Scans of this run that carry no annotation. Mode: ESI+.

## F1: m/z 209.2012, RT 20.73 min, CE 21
MZ           rel_int
-------------------------
149.0232     0.039
209.2010     1.000

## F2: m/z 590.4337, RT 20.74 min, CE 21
MZ           rel_int
-------------------------
102.1277     1.000
157.1560     0.115
159.1133     0.128
202.8821     0.136
251.0959     0.125
453.8042     0.120
590.4345     0.215

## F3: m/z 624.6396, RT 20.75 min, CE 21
MZ           rel_int
-------------------------
88.1121      1.000
137.8241     0.060
152.1132     0.062
277.7523     0.096
295.1030     0.127
304.9357     0.067
537.5350     0.115
565.5687     0.173
596.3973     0.067
624.6353     0.542

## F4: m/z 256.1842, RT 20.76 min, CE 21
MZ           rel_int
-------------------------
125.1073     0.008
157.0795     0.006
194.0092     0.040
256.1841     1.000

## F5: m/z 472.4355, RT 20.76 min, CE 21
MZ           rel_int
-------------------------
60.3055      0.297
62.1205      0.286
81.2371      0.338
82.7725      0.312
102.1276     1.000
107.9319     0.283
116.3282     0.292
172.3519     0.290
391.8079     0.305

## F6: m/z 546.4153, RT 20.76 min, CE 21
MZ           rel_int
-------------------------
117.0282     0.249
156.1386     1.000
248.9724     0.270

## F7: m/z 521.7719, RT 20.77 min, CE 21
MZ           rel_int
-------------------------
102.1278     0.289
167.8997     0.245
248.2729     0.189
257.0579     0.237
314.2450     0.210
330.8448     1.000
521.7715     0.472

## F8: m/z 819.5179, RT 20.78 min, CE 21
MZ           rel_int
-------------------------
94.8794      0.781
106.9541     0.611
132.8459     0.815
156.1749     1.000
392.9423     0.594
494.8965     0.613

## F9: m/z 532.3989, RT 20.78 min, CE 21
MZ           rel_int
-------------------------
98.0862      0.223
142.1228     1.000
218.1617     0.239
335.2180     0.219
366.0402     0.205
444.3309     0.266
462.5588     0.196

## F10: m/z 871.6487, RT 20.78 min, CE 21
MZ           rel_int
-------------------------
104.1185     0.107
112.9252     0.112
209.2011     1.000
231.2617     0.099
236.8422     0.103
249.2600     0.103
266.7559     0.095
394.2682     0.103
530.4091     0.099
590.2433     0.108
613.2424     0.115
700.4276     0.099
705.8647     0.113
776.7541     0.125
786.3381     0.110
871.6360     0.124

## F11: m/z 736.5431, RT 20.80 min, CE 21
MZ           rel_int
-------------------------
149.9697     0.029
212.8001     0.031
244.2757     0.032
329.0197     0.030
345.3765     0.032
358.7798     0.034
485.0321     0.028
495.2632     0.049
551.3270     0.069
556.2273     0.029
607.3897     0.124
663.4466     0.160
736.5418     1.000

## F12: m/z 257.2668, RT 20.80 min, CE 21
MZ           rel_int
-------------------------
84.0492      0.010
118.9347     0.009
172.8231     0.009
194.9040     0.009
195.0130     0.017
196.0055     0.015
224.2109     0.010
257.2668     1.000

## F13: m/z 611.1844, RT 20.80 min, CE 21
MZ           rel_int
-------------------------
74.0963      0.228
100.9327     0.159
102.1279     0.157
105.8801     0.168
109.8726     0.155
175.1806     0.134
190.1018     0.164
302.0912     0.145
355.0691     0.217
356.0710     0.384
386.9359     0.146
387.2984     0.153
450.4915     0.167
452.6815     0.158
498.5660     0.158
524.8695     0.150
537.5349     0.264
611.1856     1.000

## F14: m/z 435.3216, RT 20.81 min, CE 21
MZ           rel_int
-------------------------
133.8405     0.216
143.1768     0.180
429.9140     0.180
435.3254     1.000

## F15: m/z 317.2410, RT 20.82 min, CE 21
MZ           rel_int
-------------------------
102.1277     1.000
117.8772     0.068
210.1276     0.070
226.1541     0.068
314.2489     0.086

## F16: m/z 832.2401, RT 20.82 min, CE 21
MZ           rel_int
-------------------------
170.1903     0.084
191.9408     0.059
221.0846     0.121
239.0944     0.111
244.8400     0.064
244.9222     0.071
281.0513     0.146
299.0621     0.162
355.0693     0.409
415.0363     0.079
473.3123     0.057
824.5107     0.068
832.2388     1.000

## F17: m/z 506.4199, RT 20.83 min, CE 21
MZ           rel_int
-------------------------
98.3796      0.812
99.6951      0.717
102.1278     1.000
103.6322     0.788
142.6353     0.778
180.0590     0.758
264.6935     0.967
318.4398     0.766
411.1786     0.948

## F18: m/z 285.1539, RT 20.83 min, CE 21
MZ           rel_int
-------------------------
53.9326      0.061
87.9747      0.076
99.8985      0.064
116.9660     0.466
159.0132     0.486
163.2007     0.077
199.0455     0.101
201.0599     0.549
241.0910     0.210
243.1070     0.874
285.1537     1.000

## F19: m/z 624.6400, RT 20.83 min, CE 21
MZ           rel_int
-------------------------
77.9447      0.151
88.1121      1.000
89.1155      0.338
169.1987     0.161
351.0545     0.167
409.3636     0.180
513.2572     0.280
538.5436     0.192
566.5690     0.212
569.3185     0.246

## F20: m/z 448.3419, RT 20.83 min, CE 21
MZ           rel_int
-------------------------
60.0477      0.749
149.0231     0.957
180.8219     0.779
265.7606     1.000
333.1895     0.839

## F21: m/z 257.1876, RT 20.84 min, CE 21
MZ           rel_int
-------------------------
130.9816     0.011
171.7978     0.008
195.0123     0.021
257.1875     1.000

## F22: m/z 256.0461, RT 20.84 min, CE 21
MZ           rel_int
-------------------------
88.0757      0.073
125.1072     0.101
194.0093     0.605
256.0459     1.000

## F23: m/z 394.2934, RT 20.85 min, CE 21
MZ           rel_int
-------------------------
56.0168      0.420
68.0686      0.404
149.0232     0.741
150.0264     0.981
151.0283     0.594
189.7838     0.401
209.1174     1.000
227.0843     0.394
258.9831     0.372
394.2973     0.609

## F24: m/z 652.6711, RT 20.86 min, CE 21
MZ           rel_int
-------------------------
88.1120      1.000
165.1769     0.060
473.4081     0.066
531.9229     0.064
652.6687     0.370

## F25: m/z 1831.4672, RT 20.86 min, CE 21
MZ           rel_int
-------------------------
161.2118     0.637
233.8504     0.639
280.0053     0.704
280.7523     0.706
306.1650     0.808
367.2901     0.688
403.6503     0.711
667.3898     0.789
775.9974     1.000
1515.0101    0.851

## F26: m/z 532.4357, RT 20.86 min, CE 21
MZ           rel_int
-------------------------
89.9770      0.263
116.0381     0.305
142.1225     1.000
297.2300     0.277
307.3579     0.310
367.1286     0.280
440.4374     0.304
452.7085     0.324

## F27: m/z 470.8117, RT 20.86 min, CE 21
MZ           rel_int
-------------------------
63.0572      0.873
100.0088     0.852
314.3497     0.855
408.7874     0.955
426.7983     1.000

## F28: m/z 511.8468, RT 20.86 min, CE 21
MZ           rel_int
-------------------------
109.8946     0.683
138.0466     0.598
180.0386     0.622
218.0853     0.693
327.2017     1.000
335.9238     0.685
371.7923     0.637
398.0088     0.656
410.8176     0.605
416.3478     0.807
504.8189     0.685

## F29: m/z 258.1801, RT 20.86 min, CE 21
MZ           rel_int
-------------------------
83.9053      0.027
86.9461      0.028
94.0835      0.026
145.9862     0.033
196.0045     0.060
258.1788     1.000

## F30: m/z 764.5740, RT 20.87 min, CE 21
MZ           rel_int
-------------------------
102.1277     1.000
764.5742     0.373

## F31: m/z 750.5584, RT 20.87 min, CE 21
MZ           rel_int
-------------------------
88.1120      1.000
750.5581     0.554

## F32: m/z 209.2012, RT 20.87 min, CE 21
MZ           rel_int
-------------------------
149.0233     0.037
167.0338     0.006
209.2010     1.000

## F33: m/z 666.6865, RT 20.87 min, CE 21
MZ           rel_int
-------------------------
102.1277     1.000
103.8808     0.051
167.9713     0.054
196.2462     0.056
202.8065     0.054
228.9621     0.056
232.8791     0.046
274.8290     0.053
450.8807     0.052
554.3343     0.053
565.5680     0.154
610.4022     0.073
622.7190     0.052
666.6863     0.200

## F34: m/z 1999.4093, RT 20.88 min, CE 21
MZ           rel_int
-------------------------
181.0011     0.852
195.1106     1.000
216.1526     0.867
345.3193     0.875
362.7588     0.870
394.2414     0.885

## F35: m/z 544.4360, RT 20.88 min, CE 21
MZ           rel_int
-------------------------
96.0409      0.513
97.9120      0.502
102.9930     0.504
227.0829     1.000

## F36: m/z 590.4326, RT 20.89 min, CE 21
MZ           rel_int
-------------------------
102.1277     1.000
203.0852     0.767
330.8430     0.214
356.2517     0.138
407.2428     0.141
530.8721     0.145
590.4338     0.269

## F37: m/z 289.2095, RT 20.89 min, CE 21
MZ           rel_int
-------------------------
51.8103      0.085
56.5985      0.086
88.1120      1.000
90.1308      0.094
98.9966      0.086
182.7451     0.096
204.3248     0.095

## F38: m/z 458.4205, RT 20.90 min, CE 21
MZ           rel_int
-------------------------
57.9560      0.706
88.1120      1.000
151.8435     0.638
399.0154     0.654

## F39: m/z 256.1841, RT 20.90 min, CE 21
MZ           rel_int
-------------------------
88.0757      0.005
125.1072     0.005
194.0093     0.040
256.1841     1.000

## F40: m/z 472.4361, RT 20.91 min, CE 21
MZ           rel_int
-------------------------
84.9012      0.406
99.9497      0.445
102.1276     1.000
243.2515     0.401
269.7199     0.496

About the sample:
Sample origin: Homo sapiens; human cytomegalovirus
MS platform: Thermo Orbitrap Exploris 240
Study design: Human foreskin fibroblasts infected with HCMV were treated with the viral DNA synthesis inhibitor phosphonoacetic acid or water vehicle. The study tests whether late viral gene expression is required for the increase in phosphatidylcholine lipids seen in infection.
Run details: method: positive mode, reversed phase C18; time: 72 hours post infection; material: cultured primary fibroblast cells; treatment: HCMV infection with vehicle (water); strain: primary human foreskin fibroblasts (HFF)
Study: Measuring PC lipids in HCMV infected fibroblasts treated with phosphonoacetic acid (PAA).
